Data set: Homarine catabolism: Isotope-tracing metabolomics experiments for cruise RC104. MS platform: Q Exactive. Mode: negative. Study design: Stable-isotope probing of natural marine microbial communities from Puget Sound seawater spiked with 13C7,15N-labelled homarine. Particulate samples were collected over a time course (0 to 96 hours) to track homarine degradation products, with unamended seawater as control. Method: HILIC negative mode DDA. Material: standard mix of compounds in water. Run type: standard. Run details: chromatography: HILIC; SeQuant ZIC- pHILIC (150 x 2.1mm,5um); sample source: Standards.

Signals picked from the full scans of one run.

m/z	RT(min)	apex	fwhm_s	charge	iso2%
84.019	9.63	1.6e4	24	-	-
324.916	9.63	1.3e4	18	-	-
222.911	9.63	1.2e4	27	-	-
193.972	9.63	1.1e4	6	-	-
61.017	9.65	7.5e4	15	-	-
198.955	9.65	4.4e4	67	-	-
200.953	9.68	2.0e4	109	-	-
61.998	9.68	2.0e4	18	-	-
211.913	9.68	1.9e4	12	-	-
212.026	9.68	1.6e4	23	-	-
298.903	9.68	1.1e4	13	-	-
137.071	9.68	1.1e4	11	-	-
119.034	9.70	2.3e4	15	-	-
182.955	9.70	1.5e4	18	-	-
181.958	9.70	1.4e4	29	-	-
114.985	9.72	1.3e4	116	-	-
114.901	9.74	2.7e4	27	-	-
177.969	9.74	1.2e4	57	-	-
116.898	9.74	1.1e4	25	-	-
88.039	9.77	5.2e4	23	-	-
186.113	9.79	5.6e4	13	-	-
114.547	9.79	4.8e4	13	-	-
142.086	9.79	4.1e4	15	-	-
123.901	9.79	3.7e4	13	-	-
61.998	9.79	2.7e4	33	-	-
211.067	9.79	1.3e4	23	-	-
160.948	9.79	1.2e4	41	-	-
136.862	9.81	4.0e4	12	-	-
212.131	9.81	3.5e4	38	-	-
117.055	9.81	2.8e4	16	-	-
260.039	9.81	2.3e4	16	-	-
125.898	9.81	1.7e4	41	-	-
76.003	9.81	1.1e4	16	-	-
227.088	9.83	5.0e4	13	-	-
220.046	9.83	4.9e4	16	-	-
61.036	9.83	3.3e4	9	-	-
278.037	9.83	2.0e4	16	-	-
61.004	9.83	1.7e4	37	-	-
61.026	9.83	1.6e4	78	-	-
123.901	9.85	4.4e4	37	-	-
121.028	9.85	4.3e4	36	-	-
209.090	9.85	3.8e4	13	-	-
202.048	9.85	2.9e4	16	-	-
285.079	9.85	2.0e4	13	-	-
146.054	9.85	1.4e4	48	-	-
117.091	9.85	1.3e4	22	-	-
98.966	9.87	4.1e4	22	-	-
267.081	9.87	1.8e4	21	-	-
94.037	9.87	1.1e4	16	-	-
141.000	9.90	7.4e4	184	-	-
170.832	9.90	3.6e4	10	-	-
109.076	9.90	1.3e4	73	-	-
288.958	9.90	1.3e4	55	-	-
92.959	9.90	1.1e4	10	-	-
134.865	9.92	5.4e4	23	-	-
136.862	9.92	4.3e4	9	-	-
61.115	9.92	3.2e4	38	-	-
168.835	9.92	2.6e4	8	-	-
190.918	9.92	1.3e4	11	-	-
172.830	9.94	2.7e4	11	-	-
134.893	9.94	2.0e4	11	-	-
228.089	9.94	1.1e4	22	-	-
116.898	9.94	1.1e4	32	-	-
200.057	9.94	1.0e4	16	-	-
61.036	9.96	2.8e4	13	-	-
135.030	9.96	1.8e4	25	-	-
129.055	9.96	1.7e4	52	-	-
131.035	9.98	7.4e4	10	-	-
157.051	9.98	4.8e4	5	-	-
287.077	9.98	2.8e4	40	-	-
212.133	9.98	2.1e4	9	-	-
140.045	9.98	1.9e4	16	-	-
212.026	9.98	1.7e4	13	-	-
115.014	9.98	1.3e4	14	-	-
71.013	9.98	1.1e4	10	-	-
117.045	9.98	1.1e4	21	-	-
118.008	9.98	1.1e4	14	-	-
159.067	10.00	5.2e4	18	-	-
125.899	10.00	2.0e4	29	-	-
135.066	10.00	1.9e4	15	-	-
132.019	10.00	1.4e4	49	-	-
142.040	10.00	1.2e4	33	-	-
112.998	10.00	1.2e4	49	-	-
171.019	10.00	1.1e4	11	-	-
173.977	10.03	2.9e4	53	-	-
138.030	10.03	2.1e4	23	-	-
115.050	10.03	1.3e4	74	-	-
138.859	10.03	1.2e4	16	-	-
196.062	10.03	1.1e4	33	-	-
264.928	10.03	1.1e4	12	-	-
77.968	10.03	1.1e4	12	-	-
110.035	10.04	7.0e4	25	-	-
211.912	10.04	2.2e4	12	-	-
191.057	10.04	1.5e4	39	-	-
203.093	10.04	1.5e4	18	-	-
176.082	10.04	1.4e4	32	-	-
191.093	10.04	1.4e4	29	-	-
169.097	10.04	1.3e4	34	-	-
147.030	10.04	1.3e4	12	-	-
211.073	10.04	1.2e4	8	-	-
